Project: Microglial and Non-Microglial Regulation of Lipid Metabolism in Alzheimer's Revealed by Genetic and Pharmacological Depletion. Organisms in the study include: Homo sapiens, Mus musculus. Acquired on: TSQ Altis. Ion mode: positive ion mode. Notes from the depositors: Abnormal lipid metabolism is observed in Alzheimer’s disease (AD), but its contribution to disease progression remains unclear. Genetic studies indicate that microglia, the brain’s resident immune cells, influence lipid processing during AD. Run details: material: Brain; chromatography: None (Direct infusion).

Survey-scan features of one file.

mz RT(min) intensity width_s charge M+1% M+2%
521.3 0.60 1.4e6 28 - - -
506.2 0.60 1.3e6 29 - - -
505.2 0.60 1.2e6 28 - - -
536.4 0.60 1.0e6 28 - - -
522.3 0.60 8.6e5 28 - - -
905.4 0.60 7.3e5 2 - - -
995.4 0.60 7.3e5 5 1 54 -
903.5 0.60 7.2e5 5 - - -
998.5 0.60 4.7e5 5 - - -
997.0 0.60 4.7e5 2 - - -
605.2 0.61 4.5e6 3 1 36 -
621.3 0.61 4.3e6 2 1 46 -
556.3 0.61 3.3e6 2 - - -
603.2 0.61 2.5e6 3 1 57 -
620.4 0.61 1.4e6 2 - - -
595.3 0.61 1.4e6 28 1 60 -
942.5 0.61 1.0e6 3 - - -
945.5 0.61 6.4e5 3 - - -
858.3 0.61 5.8e5 18 - - -
944.7 0.61 5.5e5 5 - - -
927.0 0.62 5.3e5 3 - - -
812.7 0.62 5.3e5 2 - - -
514.3 0.63 1.1e6 5 - - -
582.9 0.64 2.5e6 3 - - -
917.9 0.64 5.4e5 3 - - -
967.5 0.64 5.7e5 5 1 83 -
899.1 0.64 4.5e5 4 - - -
565.6 0.65 6.0e5 2 - - -
938.9 0.65 5.6e5 4 - - -
626.9 0.66 5.8e5 10 - - -
914.5 0.67 7.2e5 4 - - -
982.4 0.67 6.0e5 14 - - -
689.6 0.67 5.1e5 3 - - -
975.3 0.68 4.8e5 11 - - -
973.2 0.68 4.3e5 4 - - -
724.7 0.69 4.4e5 8 - - -
587.9 0.69 7.5e5 4 - - -
520.9 0.69 7.4e5 4 - - -
583.8 0.69 5.1e5 2 - - -
567.0 0.70 9.8e5 2 - - -
